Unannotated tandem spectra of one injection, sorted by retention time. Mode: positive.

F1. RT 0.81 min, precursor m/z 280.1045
#m/z,Int.
84.042,217
104.053,226
133.031,230
142.050,84
150.057,999
152.051,87
177.062,99
211.940,87
217.076,87
234.135,90

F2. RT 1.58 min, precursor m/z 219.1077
#m/z,Int.
90.056,999
116.034,184
124.074,154
176.931,169
184.099,200
194.941,315
202.109,469
217.066,353
217.101,968
219.108,745

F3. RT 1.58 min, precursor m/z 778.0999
#m/z,Int.
96.903,88
157.081,999
383.062,74
389.024,58
476.762,85
479.029,60
581.916,85
601.839,63
602.023,132
719.999,69

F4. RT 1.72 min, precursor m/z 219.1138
#m/z,Int.
176.929,135
192.073,220
194.940,290
201.068,160
201.148,120
202.103,160
206.138,220
207.059,155
216.175,85
217.100,999

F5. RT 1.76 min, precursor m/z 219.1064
#m/z,Int.
118.992,121
147.082,107
184.988,107
194.945,93
201.079,74
217.101,693
219.108,999

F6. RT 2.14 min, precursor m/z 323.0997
#m/z,Int.
145.017,113
163.028,145
189.046,210
251.080,139
263.084,155
271.064,107
277.093,999
295.101,110
296.058,113
303.053,126

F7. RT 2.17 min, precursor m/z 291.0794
#m/z,Int.
127.082,77
153.014,57
173.062,59
201.002,61
207.054,55
221.069,101
244.065,55
272.092,63
289.089,999
291.082,739

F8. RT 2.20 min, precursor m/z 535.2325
#m/z,Int.
120.916,55
123.018,49
205.918,52
261.130,158
277.096,49
297.092,999
298.099,122
391.003,47
468.989,44
485.194,44

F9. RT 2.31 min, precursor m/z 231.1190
#m/z,Int.
133.104,93
223.052,124
231.115,999

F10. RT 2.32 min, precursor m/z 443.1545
#m/z,Int.
173.101,105
247.119,109
254.157,99
277.109,96
349.184,661
350.198,130
379.204,133
380.208,96
441.090,105
443.157,999

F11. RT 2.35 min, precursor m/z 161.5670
#m/z,Int.
91.021,139
98.971,139
113.037,191
126.043,999
128.040,134
135.049,227
139.051,757
139.981,263
143.068,144
148.056,850

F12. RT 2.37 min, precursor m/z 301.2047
#m/z,Int.
89.059,196
133.085,264
177.111,160
283.175,999
284.178,179

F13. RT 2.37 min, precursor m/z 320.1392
#m/z,Int.
261.130,791
262.133,67
320.139,999

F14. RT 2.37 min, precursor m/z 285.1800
#m/z,Int.
89.059,999
90.063,189
133.085,742
134.089,280
177.111,202
178.114,123
195.121,63
239.150,76
240.151,45
283.175,437

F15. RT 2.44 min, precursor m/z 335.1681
#m/z,Int.
126.060,64
136.930,64
145.014,55
218.993,94
275.115,62
283.033,96
303.145,117
317.120,66
333.116,425
335.165,999

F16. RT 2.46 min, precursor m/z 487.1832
#m/z,Int.
153.131,71
233.070,71
251.078,94
256.084,71
333.032,89
393.206,999
394.198,102
409.171,112
423.216,150
487.179,628

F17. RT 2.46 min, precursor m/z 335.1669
#m/z,Int.
151.093,83
205.017,91
232.099,108
258.878,77
291.178,80
303.136,171
303.172,86
333.156,83
333.193,123
335.167,999

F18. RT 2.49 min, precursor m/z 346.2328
#m/z,Int.
89.059,437
133.085,426
134.089,42
177.111,166
221.137,41
327.201,999
328.204,294
329.204,48
344.228,59

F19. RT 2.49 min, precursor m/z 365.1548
#m/z,Int.
145.024,35
169.046,38
182.081,43
262.990,33
311.169,34
343.226,33
347.182,40
363.103,35
363.165,237
365.156,999

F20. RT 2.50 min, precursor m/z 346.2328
#m/z,Int.
89.060,317
133.085,360
177.112,169
221.137,41
327.201,999
328.205,255
329.207,44
344.228,64

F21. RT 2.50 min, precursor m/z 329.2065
#m/z,Int.
89.059,999
90.063,64
133.085,947
134.089,111
177.112,411
221.137,69
239.147,75
283.173,91
327.200,977
329.207,48

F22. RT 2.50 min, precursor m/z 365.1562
#m/z,Int.
251.079,29
363.107,24
363.163,540
365.157,999

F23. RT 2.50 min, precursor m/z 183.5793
#m/z,Int.
104.035,77
113.038,77
126.044,243
139.053,277
141.957,95
145.017,141
146.021,59
161.065,999
163.026,102
181.040,129

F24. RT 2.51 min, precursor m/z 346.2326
#m/z,Int.
89.059,340
133.085,364
177.111,170
221.137,45
327.201,999
328.204,256
329.207,45
344.227,62

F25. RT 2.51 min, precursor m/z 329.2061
#m/z,Int.
89.059,946
90.063,69
133.085,999
134.088,83
177.111,381
178.115,48
221.137,70
239.149,63
283.173,73
327.201,886

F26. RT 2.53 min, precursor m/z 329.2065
#m/z,Int.
89.059,999
90.062,59
133.085,997
134.089,97
177.112,373
178.116,51
221.138,75
239.148,72
283.174,79
327.201,904

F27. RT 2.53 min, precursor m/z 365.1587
#m/z,Int.
305.155,112
363.162,999
365.161,80

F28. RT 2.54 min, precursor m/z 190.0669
#m/z,Int.
123.139,70
126.045,77
139.052,272
148.060,49
161.066,381
167.973,64
168.055,201
176.034,56
179.001,66
190.068,999

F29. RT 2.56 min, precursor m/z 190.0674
#m/z,Int.
119.092,83
125.939,56
126.044,70
139.050,97
144.963,56
146.057,68
152.941,54
161.066,350
168.053,126
190.066,999

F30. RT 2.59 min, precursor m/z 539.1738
#m/z,Int.
230.900,64
239.084,66
265.106,116
405.117,64
439.237,86
461.267,88
521.254,72
524.147,76
537.196,88
539.174,999

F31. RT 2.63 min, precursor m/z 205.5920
#m/z,Int.
100.989,63
126.045,101
139.051,212
145.017,191
148.055,151
161.064,592
163.029,245
181.042,87
183.078,999
189.044,262

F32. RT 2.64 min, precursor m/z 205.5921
#m/z,Int.
89.058,72
126.047,146
139.053,86
145.017,144
161.065,777
163.027,88
181.041,77
182.972,63
183.077,999
189.043,68

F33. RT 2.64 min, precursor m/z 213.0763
#m/z,Int.
89.061,178
138.031,152
147.037,323
161.064,468
179.001,163
183.069,141
190.068,167
205.014,260
207.050,186
213.078,999

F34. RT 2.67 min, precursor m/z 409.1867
#m/z,Int.
349.182,113
407.188,999
409.189,68

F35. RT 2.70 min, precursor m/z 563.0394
#m/z,Int.
293.012,999
294.015,173
295.005,135
311.025,152
481.261,53
482.256,43

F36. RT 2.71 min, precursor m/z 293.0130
#m/z,Int.
98.985,106
133.090,103
157.081,78
180.122,81
181.056,90
186.048,78
206.118,72
211.124,75
241.055,84
293.012,999

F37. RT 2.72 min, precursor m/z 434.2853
#m/z,Int.
89.059,373
133.085,362
177.112,198
221.138,64
415.253,999
416.257,250
417.259,52
432.280,315

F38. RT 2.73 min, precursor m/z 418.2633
#m/z,Int.
89.059,999
90.063,273
133.086,957
134.089,333
177.110,233
178.114,224
221.136,110
222.141,100
372.231,112
416.257,841

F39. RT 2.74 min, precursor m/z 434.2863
#m/z,Int.
89.059,338
133.085,371
177.112,206
221.138,72
415.253,999
416.257,251
417.259,56
432.280,338

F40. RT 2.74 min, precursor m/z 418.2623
#m/z,Int.
89.059,985
90.063,257
133.086,862
134.089,387
177.111,470
178.115,255
221.137,91
222.141,112
415.255,124
416.257,999

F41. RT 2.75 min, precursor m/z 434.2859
#m/z,Int.
89.059,330
133.085,387
177.111,215
221.138,76
415.254,999
416.257,256
417.259,59
432.280,337

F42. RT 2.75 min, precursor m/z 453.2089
#m/z,Int.
393.208,154
451.214,999
453.210,559

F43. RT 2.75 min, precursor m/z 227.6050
#m/z,Int.
139.052,142
145.018,379
161.065,362
163.027,326
174.070,141
181.040,114
183.076,285
205.091,999
206.095,83
207.055,233

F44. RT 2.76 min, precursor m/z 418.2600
#m/z,Int.
89.059,999
90.063,209
133.085,967
134.089,416
177.111,424
178.115,221
221.138,95
372.231,80
415.251,115
416.257,912

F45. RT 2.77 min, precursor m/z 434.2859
#m/z,Int.
89.059,342
133.085,373
177.112,204
221.138,78
415.254,999
416.257,244
417.260,57
432.280,355

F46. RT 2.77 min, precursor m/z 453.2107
#m/z,Int.
393.209,127
451.215,999
453.213,143

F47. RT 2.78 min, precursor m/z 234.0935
#m/z,Int.
139.053,56
148.056,120
152.059,84
161.065,345
174.077,66
175.153,74
183.077,244
189.044,181
205.090,165
234.094,999

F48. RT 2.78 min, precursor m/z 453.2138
#m/z,Int.
393.209,130
451.215,999
453.216,81

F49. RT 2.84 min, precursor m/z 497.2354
#m/z,Int.
230.212,10
248.140,8
265.105,11
267.125,16
283.036,8
348.849,8
362.215,9
363.160,12
495.238,51
497.234,999

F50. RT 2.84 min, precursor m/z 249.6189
#m/z,Int.
145.018,418
152.059,236
161.065,587
183.080,313
189.046,198
196.083,228
205.091,658
207.052,762
227.105,999
233.070,703

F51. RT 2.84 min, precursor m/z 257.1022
#m/z,Int.
138.034,240
147.038,704
160.046,398
182.060,424
204.074,226
205.015,375
235.096,195
240.195,369
249.035,149
257.103,999

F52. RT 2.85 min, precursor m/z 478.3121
#m/z,Int.
89.059,376
133.085,423
177.112,229
221.138,80
265.164,48
459.280,999
460.283,255
461.285,49
476.306,614

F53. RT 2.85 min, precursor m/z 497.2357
#m/z,Int.
437.235,139
495.241,910
497.236,999

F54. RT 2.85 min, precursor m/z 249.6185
#m/z,Int.
145.018,205
161.066,471
163.029,413
183.080,468
189.045,518
196.086,204
205.091,367
207.056,296
227.103,999
233.072,423

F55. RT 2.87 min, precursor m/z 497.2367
#m/z,Int.
437.235,119
495.241,999
497.239,133

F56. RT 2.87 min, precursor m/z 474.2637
#m/z,Int.
89.059,417
103.038,41
133.085,425
177.112,194
221.138,56
459.280,999
460.284,139

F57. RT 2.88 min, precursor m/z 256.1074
#m/z,Int.
113.095,99
138.031,106
161.064,317
181.064,153
183.077,180
205.092,369
225.086,356
233.070,106
239.146,122
256.108,999

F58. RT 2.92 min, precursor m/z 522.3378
#m/z,Int.
87.044,45
89.059,522
133.085,549
177.112,219
221.138,78
503.306,999
504.309,236
505.312,49
520.332,906
522.338,49

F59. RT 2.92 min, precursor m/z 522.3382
#m/z,Int.
89.059,413
133.085,440
177.112,221
221.138,84
265.164,47
503.306,999
504.310,243
505.311,49
520.333,933
522.338,55

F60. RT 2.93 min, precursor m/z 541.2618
#m/z,Int.
89.059,9
99.044,9
278.103,13
306.176,11
342.786,12
432.011,12
451.216,10
539.194,12
539.262,96
541.262,999

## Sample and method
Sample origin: Homo sapiens
Acquired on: maXis impact HD
Preparation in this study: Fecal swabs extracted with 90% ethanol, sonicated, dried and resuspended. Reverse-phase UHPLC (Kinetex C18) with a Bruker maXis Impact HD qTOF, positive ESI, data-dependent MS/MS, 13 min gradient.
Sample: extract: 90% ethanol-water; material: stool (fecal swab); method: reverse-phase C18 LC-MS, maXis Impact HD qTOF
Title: American Gut Phase 1 - Metabolomics
